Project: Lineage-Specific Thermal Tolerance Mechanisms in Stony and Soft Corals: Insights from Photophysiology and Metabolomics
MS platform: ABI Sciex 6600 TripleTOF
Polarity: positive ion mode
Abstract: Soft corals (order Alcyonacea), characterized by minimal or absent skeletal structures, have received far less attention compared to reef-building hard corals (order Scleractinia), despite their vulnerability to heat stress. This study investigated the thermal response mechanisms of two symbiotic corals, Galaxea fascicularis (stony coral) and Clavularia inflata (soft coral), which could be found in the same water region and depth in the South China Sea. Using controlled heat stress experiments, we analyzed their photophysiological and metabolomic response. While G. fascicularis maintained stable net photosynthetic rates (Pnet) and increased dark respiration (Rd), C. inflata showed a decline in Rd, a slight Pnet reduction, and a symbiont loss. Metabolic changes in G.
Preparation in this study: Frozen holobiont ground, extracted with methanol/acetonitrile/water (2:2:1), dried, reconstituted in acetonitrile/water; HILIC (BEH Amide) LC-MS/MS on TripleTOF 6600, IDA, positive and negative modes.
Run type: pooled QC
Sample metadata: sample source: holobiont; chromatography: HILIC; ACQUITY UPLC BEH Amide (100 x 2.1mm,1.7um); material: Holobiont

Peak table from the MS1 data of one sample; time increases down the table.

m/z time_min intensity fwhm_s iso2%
285.144 5.23 1.1e6 5 -
233.113 5.23 9.6e5 3 -
83.060 5.24 9.4e6 7 -
126.077 5.24 8.3e6 5 -
160.090 5.24 7.9e6 4 -
144.066 5.24 4.9e6 8 -
84.056 5.24 4.7e6 40 -
96.056 5.24 3.9e6 6 -
163.073 5.24 3.2e6 11 -
206.113 5.24 2.5e6 6 -
99.067 5.24 2.3e6 38 -
203.103 5.24 2.3e6 23 -
202.108 5.24 2.3e6 35 -
175.098 5.24 2.1e6 35 -
126.066 5.24 1.5e6 42 -
404.993 5.24 1.4e6 5 -
112.076 5.24 1.3e6 31 -
215.104 5.24 1.3e6 17 -
151.073 5.24 1.1e6 8 -
179.093 5.24 1.0e6 16 -
204.105 5.24 1.0e6 3 -
171.067 5.24 1.0e6 21 -
212.128 5.25 7.4e6 5 -
165.058 5.25 5.8e6 3 -
111.055 5.25 3.5e6 9 -
95.060 5.25 3.0e6 67 -
177.066 5.25 2.9e6 8 -
136.087 5.25 2.0e6 40 -
165.088 5.25 1.4e6 9 -
116.107 5.25 1.4e6 13 -
139.098 5.25 1.4e6 13 -
165.113 5.25 1.2e6 27 -
201.123 5.25 1.2e6 5 -
173.092 5.25 1.1e6 3 -
110.060 5.25 1.1e6 33 -
178.098 5.25 1.1e6 29 -
103.050 5.25 1.0e6 4 -
160.088 5.26 7.9e6 11 -
160.104 5.26 6.8e6 7 -
122.071 5.26 6.0e6 11 -
110.071 5.26 5.6e6 13 -
164.093 5.26 2.7e6 37 -
214.108 5.26 1.4e6 48 -
213.114 5.26 1.3e6 28 -
84.081 5.27 6.1e6 3 -
178.107 5.27 5.4e6 3 -
192.102 5.27 2.1e6 4 -
117.066 5.27 1.7e6 6 -
201.113 5.27 1.2e6 31 -
230.140 5.27 1.1e6 6 -
256.154 5.28 2.5e6 5 -
173.082 5.28 2.2e6 32 -
285.192 5.28 2.1e6 4 -
393.297 5.28 1.1e6 9 -
198.103 5.28 1.0e6 15 -
125.071 5.29 1.4e7 5 -
225.123 5.29 7.3e6 4 -
102.091 5.29 7.0e6 5 -
200.128 5.29 5.2e6 5 -
189.123 5.29 3.7e6 4 -
218.150 5.29 2.4e6 3 -
130.050 5.29 1.5e6 3 -
141.102 5.29 1.3e6 6 -
150.066 5.29 9.9e5 6 -
186.089 5.30 9.4e6 3 -
216.098 5.30 8.5e6 4 -
163.110 5.30 7.0e6 4 -
224.058 5.30 4.1e6 3 -
154.074 5.30 2.9e6 3 -
111.092 5.30 2.6e6 29 -
149.063 5.30 2.1e6 3 -
140.082 5.30 1.9e6 11 -
123.067 5.30 1.7e6 40 -
199.098 5.30 1.5e6 8 -
184.072 5.30 1.3e6 4 -
158.071 5.30 1.3e6 13 -
189.088 5.30 1.2e6 4 -
400.171 5.30 1.1e6 7 -
147.067 5.30 1.1e6 7 -
83.060 5.32 6.8e6 2 -
130.086 5.32 1.4e6 15 -
212.093 5.32 1.0e6 10 -
98.096 5.33 8.1e6 2 -
163.098 5.33 2.6e6 56 -
481.313 5.33 2.0e6 3 -
329.058 5.33 1.8e6 4 -
143.036 5.33 1.6e6 13 -
136.062 5.33 1.4e6 35 -
154.061 5.33 1.1e6 25 -
137.071 5.33 9.9e5 19 -
230.082 5.34 1.3e7 3 -
198.053 5.34 5.3e6 5 -
341.168 5.34 4.8e6 7 -
502.150 5.34 4.4e6 3 50
149.027 5.34 3.5e6 3 -
319.186 5.34 1.7e6 19 -
409.014 5.34 1.7e6 4 -
474.194 5.34 1.6e6 4 -
189.113 5.34 1.6e6 25 -
218.139 5.34 1.5e6 7 -
609.165 5.34 1.1e6 6 -
98.097 5.35 1.3e7 3 -
168.063 5.35 1.0e7 9 -
190.045 5.35 8.5e6 6 -
498.178 5.35 8.3e6 4 33
83.061 5.35 7.8e6 3 -
625.242 5.35 6.9e6 3 29
480.181 5.35 6.7e6 3 -
474.176 5.35 6.4e6 3 -
208.100 5.35 5.2e6 3 -
351.101 5.35 5.2e6 4 -
329.102 5.35 5.1e6 4 -
351.084 5.35 4.6e6 5 -
647.225 5.35 4.5e6 3 -
131.129 5.35 4.3e6 11 -
329.119 5.35 3.8e6 5 -
72.081 5.35 3.4e6 11 -
641.219 5.35 2.8e6 4 -
496.144 5.35 2.8e6 4 -
198.112 5.35 2.4e6 4 -
183.149 5.35 2.3e6 4 -
663.199 5.35 2.0e6 4 -
480.165 5.35 1.7e6 3 -
669.207 5.35 1.5e6 3 -
518.142 5.35 1.3e6 3 -
438.128 5.35 1.3e6 4 -
422.151 5.35 1.2e6 3 -
539.176 5.35 9.7e5 3 -
147.078 5.36 7.4e6 8 -
303.155 5.36 6.1e6 4 -
233.113 5.36 3.9e6 5 -
502.165 5.36 3.3e6 3 -
301.139 5.36 1.7e6 6 -
183.113 5.36 1.6e6 6 -
333.166 5.36 1.5e6 2 -
514.156 5.36 1.3e6 3 -
96.081 5.36 1.2e6 12 -
370.128 5.36 1.0e6 4 -
244.049 5.37 2.7e6 11 -
423.137 5.37 2.1e6 8 -
123.092 5.37 1.6e6 54 -
437.153 5.37 1.3e6 7 -
146.089 5.38 1.1e7 9 -
126.077 5.38 7.8e6 10 -
132.077 5.38 7.8e6 3 -
146.087 5.38 7.3e6 10 -
228.072 5.38 6.7e6 9 -
177.076 5.38 4.0e6 28 -
80.050 5.38 2.3e6 13 -
218.094 5.38 1.7e6 4 -
101.073 5.38 1.1e6 8 -
150.103 5.38 9.9e5 7 -
254.161 5.39 3.3e6 10 -
266.031 5.39 1.4e6 9 -
329.171 5.39 1.2e6 13 -
168.077 5.39 1.1e6 17 -
196.133 5.40 1.0e7 5 -
274.105 5.40 5.9e6 3 -
190.107 5.40 5.6e6 8 -
171.063 5.40 2.0e6 3 -
219.098 5.40 1.8e6 14 -
118.086 5.42 9.7e6 10 -
194.118 5.42 8.7e6 7 -
98.060 5.42 2.7e6 26 -
112.087 5.42 2.1e6 46 -
298.138 5.42 1.8e6 4 -
340.123 5.42 1.5e6 3 -
276.155 5.42 1.3e6 5 -
146.100 5.42 1.1e6 7 -
184.133 5.42 1.0e6 7 -
98.071 5.43 6.3e6 6 -
110.071 5.43 5.5e6 19 -
183.062 5.43 3.8e6 5 -
162.086 5.43 2.8e6 7 -
182.092 5.43 1.7e6 16 -
148.043 5.44 7.7e6 5 -
250.054 5.44 2.6e6 13 -
201.088 5.44 1.9e6 36 -
113.060 5.44 1.8e6 11 -
76.076 5.45 5.6e6 4 -
164.128 5.45 4.3e6 27 -
244.166 5.45 2.3e6 5 -
186.112 5.45 1.7e6 5 -
201.123 5.45 1.6e6 5 -
190.119 5.45 1.2e6 7 -
126.077 5.46 9.3e6 6 -
291.130 5.46 6.1e6 9 -
160.133 5.46 4.4e6 3 -
135.067 5.46 3.0e6 43 -
114.103 5.46 1.8e6 29 -
140.093 5.46 1.8e6 30 -
272.036 5.46 1.3e6 13 -
207.069 5.46 9.8e5 3 -
111.067 5.47 4.5e6 72 -
306.155 5.47 2.6e6 5 -
215.139 5.47 1.8e6 5 -
142.086 5.47 1.5e6 24 -
172.087 5.47 1.3e6 33 -
127.087 5.47 1.3e6 31 -
147.067 5.47 9.8e5 17 -
152.074 5.48 6.9e6 3 -
196.097 5.48 2.0e6 3 -
258.108 5.48 1.0e6 5 -
117.055 5.49 1.1e7 3 -
177.126 5.49 7.8e6 4 -
85.029 5.49 7.0e6 3 -
173.092 5.49 6.8e6 6 -
183.076 5.49 2.1e6 7 -
377.138 5.49 1.6e6 9 -
292.114 5.50 3.4e6 6 -
117.066 5.50 1.9e6 12 -
679.283 5.50 1.6e6 9 -
229.168 5.50 1.5e6 5 -
252.144 5.50 1.3e6 3 -
71.050 5.50 1.1e6 3 -
203.066 5.50 1.0e6 7 -
143.082 5.51 1.1e7 4 -
127.073 5.51 1.7e6 28 -
158.081 5.51 1.6e6 5 -
181.097 5.51 1.6e6 7 -
177.088 5.51 1.4e6 16 -
131.082 5.53 4.1e6 9 -
175.108 5.53 3.5e6 4 -
258.145 5.53 2.4e6 3 -
247.004 5.53 1.1e6 9 -
127.062 5.53 1.0e6 11 -
208.118 5.53 1.0e6 26 -
162.067 5.54 3.5e6 18 -
162.085 5.54 2.9e6 7 -
186.077 5.54 1.7e6 18 -
141.066 5.54 1.3e6 10 -
172.133 5.55 1.0e7 5 -
120.066 5.55 7.6e6 3 -
99.055 5.55 5.8e6 46 -
112.062 5.55 3.9e6 29 -
232.110 5.55 3.2e6 5 -
104.071 5.55 2.8e6 5 -
540.219 5.55 2.4e6 14 -
665.267 5.55 2.4e6 5 -
415.171 5.55 1.8e6 13 -
554.235 5.55 1.3e6 11 -
162.087 5.55 1.3e6 8 -
165.077 5.55 1.3e6 34 -
179.093 5.55 9.7e5 9 -
365.105 5.56 9.7e6 3 -
126.078 5.56 8.4e6 11 -
102.066 5.56 2.0e6 15 -
234.121 5.56 1.4e6 4 -
85.051 5.56 1.4e6 23 -
397.161 5.56 1.3e6 10 -
103.050 5.56 1.3e6 28 -
214.155 5.56 1.3e6 5 -
248.140 5.57 2.6e6 7 -
212.139 5.57 2.5e6 5 -
381.079 5.57 1.9e6 3 -
85.040 5.57 1.8e6 27 -
91.050 5.57 1.1e6 19 -
206.114 5.57 1.1e6 17 -
83.060 5.58 9.4e6 15 -
129.066 5.58 3.5e6 4 -
230.114 5.58 2.3e6 4 -
150.077 5.58 2.1e6 28 -
211.098 5.58 1.1e6 19 -
128.082 5.58 1.1e6 15 -
250.095 5.59 1.0e7 3 -
98.071 5.59 7.3e6 15 -
344.218 5.59 4.5e6 3 -
124.087 5.59 4.3e6 72 -
244.142 5.59 2.8e6 3 -
75.789 5.59 2.0e6 3 -
212.128 5.59 1.9e6 6 -
145.108 5.59 1.9e6 5 -
186.100 5.59 1.9e6 3 -
152.082 5.59 1.3e6 27 -
150.103 5.59 1.0e6 16 -
170.118 5.60 1.2e7 5 -
288.131 5.60 7.3e6 3 -
122.071 5.60 6.1e6 23 -
131.082 5.60 5.4e6 13 -
96.056 5.60 4.6e6 23 -
341.110 5.60 2.6e6 3 -
243.098 5.60 2.5e6 4 -
439.111 5.60 2.5e6 5 -
199.108 5.60 1.6e6 4 -
201.035 5.60 1.5e6 9 -
453.127 5.60 1.3e6 7 -
285.145 5.60 1.2e6 7 -
215.104 5.60 1.2e6 6 -
172.097 5.61 1.9e6 4 -
208.100 5.61 1.8e6 3 -
295.154 5.61 1.3e6 4 -
221.993 5.61 1.2e6 5 -
82.065 5.62 1.1e7 4 -
96.044 5.62 1.3e6 32 -
160.088 5.64 4.6e6 8 -
186.113 5.64 3.8e6 8 -
217.155 5.64 2.3e6 5 -
665.109 5.64 1.2e6 4 -
187.144 5.64 1.1e6 5 -
627.154 5.65 7.8e6 4 -
201.123 5.65 6.8e6 4 -
160.104 5.65 3.2e6 10 -
606.225 5.65 1.1e6 3 -
703.223 5.65 1.0e6 12 -
198.112 5.66 8.5e6 4 -
131.129 5.66 6.5e6 18 -
109.076 5.66 2.8e6 39 -
182.118 5.67 3.5e6 5 -
113.071 5.67 2.7e6 20 -
228.123 5.67 1.6e6 5 -
176.092 5.68 8.0e6 4 -
316.785 5.68 2.5e6 7 -
590.612 5.68 2.0e6 7 -
148.097 5.68 1.9e6 13 -
592.610 5.68 1.8e6 7 -
550.677 5.68 1.2e6 7 -
510.664 5.68 1.2e6 7 -
94.930 5.69 1.4e7 6 -
452.700 5.69 4.4e6 7 -
370.754 5.69 4.1e6 8 -
508.666 5.69 2.2e6 7 -
96.928 5.69 2.1e6 7 -
372.752 5.69 1.9e6 7 -
130.098 5.69 1.4e6 11 -
157.097 5.69 1.4e6 6 -
232.110 5.70 1.6e7 5 29
289.139 5.70 7.0e6 5 -
314.787 5.70 6.3e6 7 -
135.047 5.70 4.6e6 2 -
90.055 5.70 4.0e6 4 -
412.765 5.70 2.0e6 7 -
251.123 5.70 1.6e6 3 -
202.030 5.70 1.2e6 11 -
215.139 5.70 1.2e6 3 -
454.698 5.71 2.2e6 7 -
114.066 5.71 1.5e6 19 -
160.090 5.71 1.3e6 7 -
135.047 5.72 1.5e7 3 -
227.139 5.72 1.6e6 4 -
210.112 5.72 1.5e6 5 -
148.076 5.74 3.1e6 3 -
212.128 5.74 3.0e6 4 -
120.081 5.74 2.5e6 4 -
182.058 5.74 2.0e6 4 -
197.129 5.74 1.9e6 4 -
244.129 5.74 1.7e6 5 -
578.175 5.74 1.3e6 11 -
338.127 5.74 1.1e6 5 -
121.089 5.75 1.1e7 3 -
83.060 5.75 7.8e6 3 -
167.083 5.75 4.9e6 4 -
272.161 5.75 1.2e6 3 -
347.208 5.76 1.6e6 9 -
392.906 5.76 9.9e5 13 -
106.065 5.76 9.6e5 5 -
184.133 5.77 3.2e6 5 -
298.814 5.77 1.1e6 13 -
226.119 5.78 5.5e6 4 -
292.139 5.78 1.7e6 3 -
376.929 5.78 1.6e6 14 -
280.950 5.78 1.2e6 9 -
104.107 5.79 1.4e7 5 -
103.039 5.79 6.2e6 3 -
182.117 5.79 3.9e6 5 -
278.952 5.79 2.7e6 17 -
196.097 5.79 1.8e6 6 -
294.929 5.79 1.1e6 15 -
170.058 5.80 1.1e7 3 -
160.902 5.80 3.5e6 19 -
190.144 5.80 1.9e6 3 -
196.133 5.80 1.2e6 5 -
116.107 5.80 1.0e6 5 -
179.074 5.81 8.4e6 4 -
117.055 5.81 4.4e6 5 -
200.068 5.82 1.9e6 3 -
81.045 5.82 9.9e5 5 -
163.110 5.83 1.1e7 4 -
85.029 5.83 6.6e6 5 -
107.073 5.85 4.1e6 5 -
233.149 5.86 1.4e7 3 -
126.077 5.86 5.8e6 3 -
203.139 5.86 4.4e6 3 -
168.088 5.87 1.0e6 11 -
197.092 5.88 3.7e6 5 -
98.975 5.88 2.3e6 14 -
227.102 5.89 8.0e6 4 -
185.092 5.89 6.2e6 5 -
540.218 5.89 5.3e6 5 -
199.108 5.89 4.6e6 5 -
209.092 5.89 4.1e6 5 -
199.071 5.89 3.2e6 4 -
267.096 5.89 3.1e6 5 -
137.071 5.89 2.2e6 4 -
110.060 5.89 1.9e6 4 -
184.084 5.90 5.3e6 5 -
163.086 5.90 2.5e6 4 -
183.076 5.90 1.8e6 7 -
151.087 5.90 1.7e6 5 -
146.067 5.90 1.5e6 10 -
127.087 5.90 1.3e6 6 -
